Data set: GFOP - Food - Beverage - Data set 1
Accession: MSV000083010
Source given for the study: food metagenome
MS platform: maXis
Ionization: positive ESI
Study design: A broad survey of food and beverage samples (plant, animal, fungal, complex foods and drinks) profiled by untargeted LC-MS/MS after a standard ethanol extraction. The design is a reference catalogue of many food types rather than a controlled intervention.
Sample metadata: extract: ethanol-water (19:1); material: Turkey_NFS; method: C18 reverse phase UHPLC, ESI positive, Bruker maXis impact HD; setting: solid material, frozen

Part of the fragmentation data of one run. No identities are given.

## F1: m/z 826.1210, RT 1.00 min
[188.0692,273],
[203.0524,50],
[205.0961,151],
[206.1022,26],
[622.0286,999],
[623.0338,151]

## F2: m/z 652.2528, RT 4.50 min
[76.0237,38],
[162.0220,182],
[177.0538,103],
[179.0483,373],
[233.0554,92],
[241.1203,38],
[245.0625,44],
[249.1131,40],
[271.1702,83],
[289.1808,124],
[299.1639,87],
[300.1667,35],
[301.1803,54],
[302.0399,41],
[308.0904,368],
[309.0943,54],
[317.0664,999],
[317.1762,152],
[318.0707,72],
[318.1761,35],
[345.1750,67],
[622.0337,52]

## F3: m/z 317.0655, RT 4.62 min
[168.0075,118],
[169.0089,76],
[198.9867,56],
[302.0437,999],
[303.0457,186],
[317.0659,396]

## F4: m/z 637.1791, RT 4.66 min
[179.0491,56],
[207.0685,56],
[271.0588,158],
[272.0561,32],
[301.0715,999],
[302.0730,217],
[308.0893,39]

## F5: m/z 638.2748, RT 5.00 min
[76.0219,41],
[130.0506,73],
[131.0457,59],
[162.0227,110],
[173.0887,37],
[177.0327,999],
[178.0355,55],
[179.0484,342],
[185.0387,33],
[231.0436,130],
[233.0598,83],
[235.0789,35],
[243.1334,44],
[245.0624,37],
[267.1696,45],
[283.1649,52],
[285.1885,227],
[286.1849,61],
[288.0656,138],
[291.0660,41],
[306.0758,210],
[307.0795,50],
[308.0919,266],
[309.0890,51],
[317.1544,128],
[592.2616,135],
[593.2715,55],
[638.2654,43]

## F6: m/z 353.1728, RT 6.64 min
[307.1667,721],
[308.1716,124],
[309.1740,54],
[353.1707,999]

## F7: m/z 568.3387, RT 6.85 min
[86.0967,42],
[104.1076,494],
[124.9997,34],
[146.9833,137],
[184.0732,999],
[185.0766,53],
[258.1105,25],
[361.2708,57],
[463.2223,46],
[507.2486,965],
[508.2545,263],
[509.2514,41],
[550.3293,26],
[566.3182,132],
[568.3383,178]

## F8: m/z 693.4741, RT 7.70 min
[693.4750,999]

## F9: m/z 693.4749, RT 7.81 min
[690.7668,26],
[693.4758,999]

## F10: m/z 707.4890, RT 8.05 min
[707.4916,999]

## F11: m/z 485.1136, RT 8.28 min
[485.1146,999]

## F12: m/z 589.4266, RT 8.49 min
[587.5492,209],
[589.4297,999]

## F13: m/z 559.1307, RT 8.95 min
[223.0603,26],
[225.0594,39],
[300.0608,20],
[357.0675,54],
[358.0755,18],
[559.1320,999]

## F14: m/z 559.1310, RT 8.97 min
[223.0637,36],
[225.0658,21],
[281.0511,22],
[287.0082,53],
[299.0597,20],
[301.0558,23],
[357.0671,44],
[559.1306,999]

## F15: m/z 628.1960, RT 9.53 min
[149.0437,89],
[167.0573,66],
[207.0333,54],
[223.0640,535],
[224.0650,110],
[225.0424,190],
[267.0008,96],
[281.0524,203],
[282.0526,48],
[285.0095,320],
[286.0124,93],
[287.0062,67],
[297.0788,130],
[299.0617,424],
[300.0612,120],
[301.0609,53],
[341.0187,95],
[355.0695,999],
[356.0697,296],
[357.0684,220],
[359.0310,227],
[360.0298,125],
[371.1003,187],
[372.1015,57],
[373.0987,68],
[429.0887,143],
[626.0710,92],
[626.3992,93]

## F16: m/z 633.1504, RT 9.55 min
[223.0662,31],
[224.0631,23],
[225.0614,31],
[227.0388,14],
[267.0025,17],
[283.0457,13],
[285.0080,19],
[287.0126,21],
[299.0666,28],
[300.0619,22],
[301.0616,42],
[355.0725,37],
[356.0685,24],
[357.0683,102],
[358.0680,38],
[359.0312,14],
[361.0263,14],
[371.1049,15],
[373.1069,33],
[375.0811,14],
[633.1510,999]

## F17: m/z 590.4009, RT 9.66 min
[587.5498,222],
[588.5508,86],
[590.4007,999]

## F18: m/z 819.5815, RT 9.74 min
[124.9978,15],
[184.0727,584],
[185.0749,46],
[227.2009,25],
[819.5803,999]

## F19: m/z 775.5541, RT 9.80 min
[184.0735,999],
[185.0771,72],
[186.0800,25],
[496.3371,20],
[772.6138,26],
[773.6292,28],
[775.5540,536]

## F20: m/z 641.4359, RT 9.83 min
[184.8899,61],
[284.8121,61],
[641.4343,999]

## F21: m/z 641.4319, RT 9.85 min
[284.8184,45],
[639.3943,52],
[639.6611,44],
[641.4344,999]

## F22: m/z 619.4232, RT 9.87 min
[125.9918,30],
[269.9356,39],
[287.9466,47],
[289.9418,42],
[290.9245,31],
[291.9401,35],
[329.9568,39],
[331.9559,110],
[333.9460,53],
[349.9657,32],
[351.9622,99],
[352.9443,37],
[353.9542,39],
[354.9394,31],
[393.9694,202],
[395.9680,33],
[413.9788,132],
[415.9742,137],
[455.9891,152],
[457.9852,56],
[475.9939,216],
[477.9872,370],
[478.9866,41],
[540.0051,999],
[541.0085,86],
[558.0157,367],
[559.0273,28],
[619.4229,209]

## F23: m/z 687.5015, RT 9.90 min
[687.4999,999]

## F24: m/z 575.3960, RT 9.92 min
[573.5021,57],
[575.3982,999]

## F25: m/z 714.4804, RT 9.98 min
[190.9043,67],
[250.2565,95],
[262.2530,405],
[263.2604,58],
[284.8117,74],
[516.4773,52],
[575.4998,56],
[714.4831,999]

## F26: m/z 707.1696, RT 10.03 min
[223.0620,24],
[224.0636,10],
[225.0461,6],
[226.0496,7],
[281.0486,10],
[283.0499,18],
[285.0093,10],
[287.0045,8],
[299.0619,21],
[300.0603,10],
[301.0583,11],
[341.0218,9],
[343.0182,8],
[355.0679,43],
[356.0695,22],
[357.0700,36],
[358.0710,13],
[359.0264,8],
[360.0308,9],
[361.0257,15],
[371.1009,10],
[373.0937,7],
[430.0907,9],
[431.0869,13],
[432.0854,7],
[707.1681,999]

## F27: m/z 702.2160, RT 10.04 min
[73.0480,67],
[149.0448,104],
[167.0548,98],
[223.0635,412],
[224.0637,142],
[225.0446,189],
[266.9995,118],
[281.0523,223],
[282.0496,86],
[285.0081,380],
[286.0069,119],
[297.0856,174],
[299.0609,390],
[300.0608,165],
[341.0172,218],
[342.0233,85],
[355.0720,999],
[356.0742,384],
[357.0679,306],
[359.0280,428],
[360.0281,144],
[361.0308,137],
[371.1001,197],
[372.1016,120],
[373.0948,121],
[429.0916,221],
[430.0892,132],
[699.1168,87]

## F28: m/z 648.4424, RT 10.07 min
[648.4403,999]

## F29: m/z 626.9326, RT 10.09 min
[184.8916,43],
[542.0158,79],
[623.0367,228],
[624.0342,999],
[625.0363,102],
[626.9302,503]

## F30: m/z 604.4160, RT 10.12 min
[284.8179,66],
[604.4160,999]

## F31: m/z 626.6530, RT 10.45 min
[190.9024,86],
[415.9707,56],
[476.9926,44],
[477.9950,39],
[478.9840,54],
[541.0104,197],
[542.0073,82],
[622.0308,37],
[623.0330,999],
[624.0330,540],
[625.0402,95]

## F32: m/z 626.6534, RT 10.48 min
[190.9014,126],
[191.9053,36],
[208.9111,36],
[393.9752,34],
[394.9719,49],
[456.9904,40],
[475.9926,43],
[477.0005,49],
[477.9861,39],
[478.9833,49],
[541.0023,159],
[542.0153,50],
[559.0204,51],
[622.0188,46],
[623.0311,999],
[624.0331,720],
[625.0349,82]

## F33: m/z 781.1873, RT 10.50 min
[184.0735,29],
[223.0639,21],
[225.0418,16],
[281.0522,14],
[283.0521,17],
[285.0114,18],
[286.0108,16],
[287.0040,13],
[299.0624,26],
[300.0641,18],
[301.0602,21],
[355.0677,55],
[356.0666,31],
[357.0655,51],
[358.0648,25],
[359.0231,15],
[360.0289,21],
[361.0274,19],
[371.1009,24],
[372.1009,11],
[373.1035,24],
[429.0872,15],
[431.0837,11],
[781.1879,999]

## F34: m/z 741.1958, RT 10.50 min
[73.0476,79],
[147.0654,199],
[149.0442,340],
[167.0549,271],
[184.0740,82],
[221.0835,198],
[225.0425,278],
[239.0962,314],
[240.0957,88],
[281.0519,473],
[282.0584,83],
[285.0023,82],
[299.0618,999],
[300.0622,251],
[301.0597,150],
[341.0176,238],
[342.0172,99],
[344.9779,159],
[355.0705,197],
[356.0679,123],
[359.0275,555],
[360.0315,183],
[361.0233,125],
[415.0374,325],
[416.0364,111],
[429.0894,158],
[430.0970,80],
[503.1077,141]

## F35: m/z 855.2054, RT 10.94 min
[190.9008,21],
[223.0634,39],
[224.0605,35],
[225.0515,25],
[266.9988,25],
[285.0098,59],
[299.0634,50],
[300.0612,30],
[301.0598,52],
[341.0245,29],
[343.0189,22],
[355.0691,167],
[356.0707,130],
[357.0684,115],
[358.0673,39],
[359.0293,65],
[360.0273,35],
[361.0285,38],
[362.0298,28],
[371.1042,67],
[372.0992,41],
[373.0970,58],
[429.0905,30],
[430.0882,21],
[431.0814,32],
[432.0871,23],
[447.1158,30],
[855.2061,999]

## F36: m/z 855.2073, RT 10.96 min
[73.0480,33],
[149.0456,36],
[167.0549,22],
[223.0645,92],
[225.0450,26],
[281.0550,47],
[282.0542,30],
[285.0117,55],
[286.0150,25],
[299.0602,96],
[300.0603,52],
[342.0182,27],
[355.0703,190],
[356.0715,132],
[357.0683,155],
[359.0267,64],
[360.0295,37],
[361.0237,28],
[371.0996,45],
[372.1031,44],
[373.0959,55],
[429.0939,26],
[431.0876,30],
[446.1255,34],
[852.5747,40],
[853.0760,52],
[853.5707,22],
[855.2067,999]

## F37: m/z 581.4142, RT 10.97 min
[284.8168,41],
[581.4125,999]

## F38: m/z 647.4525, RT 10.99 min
[190.9017,52],
[647.4542,999]

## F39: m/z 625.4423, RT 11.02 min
[455.9865,26],
[475.9921,33],
[477.9874,49],
[540.0076,108],
[541.0065,29],
[558.0180,45],
[622.0290,999],
[623.0313,236],
[625.4412,64]

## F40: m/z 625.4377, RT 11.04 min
[393.9690,36],
[455.9869,26],
[475.9931,24],
[477.9909,56],
[540.0049,127],
[541.0089,27],
[558.0176,45],
[622.0287,999],
[623.0315,234],
[625.4413,49]

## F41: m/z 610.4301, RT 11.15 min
[132.9883,57],
[607.4156,69],
[610.4315,999]

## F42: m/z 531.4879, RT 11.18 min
[80.9487,23],
[531.4868,999]

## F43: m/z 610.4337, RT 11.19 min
[610.0713,342],
[610.4303,999],
[610.7382,187]

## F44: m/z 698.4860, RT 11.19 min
[80.9482,45],
[190.9028,57],
[206.8923,45],
[698.4848,999]

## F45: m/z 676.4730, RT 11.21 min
[216.9258,37],
[676.4724,999]

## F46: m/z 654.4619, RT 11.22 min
[190.9044,54],
[654.4598,999]

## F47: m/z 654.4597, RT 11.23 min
[654.4612,999]

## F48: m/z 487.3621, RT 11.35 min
[90.9785,40],
[485.3205,37],
[485.3792,34],
[487.3595,999]

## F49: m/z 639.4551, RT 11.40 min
[499.1866,61],
[637.4202,80],
[639.4552,999]

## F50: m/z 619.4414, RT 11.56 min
[331.9531,42],
[393.9766,49],
[413.9729,57],
[415.9713,78],
[416.9798,26],
[455.9905,68],
[475.9920,81],
[477.9904,127],
[478.9912,24],
[540.0079,367],
[541.0112,46],
[558.0121,114],
[559.0086,26],
[617.4415,366],
[619.4388,999]

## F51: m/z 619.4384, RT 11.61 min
[371.9661,65],
[373.9645,64],
[393.9670,166],
[413.9731,144],
[415.9744,99],
[455.9889,96],
[475.9938,122],
[477.9925,249],
[540.0066,639],
[558.0156,272],
[617.4399,309],
[619.4388,999]
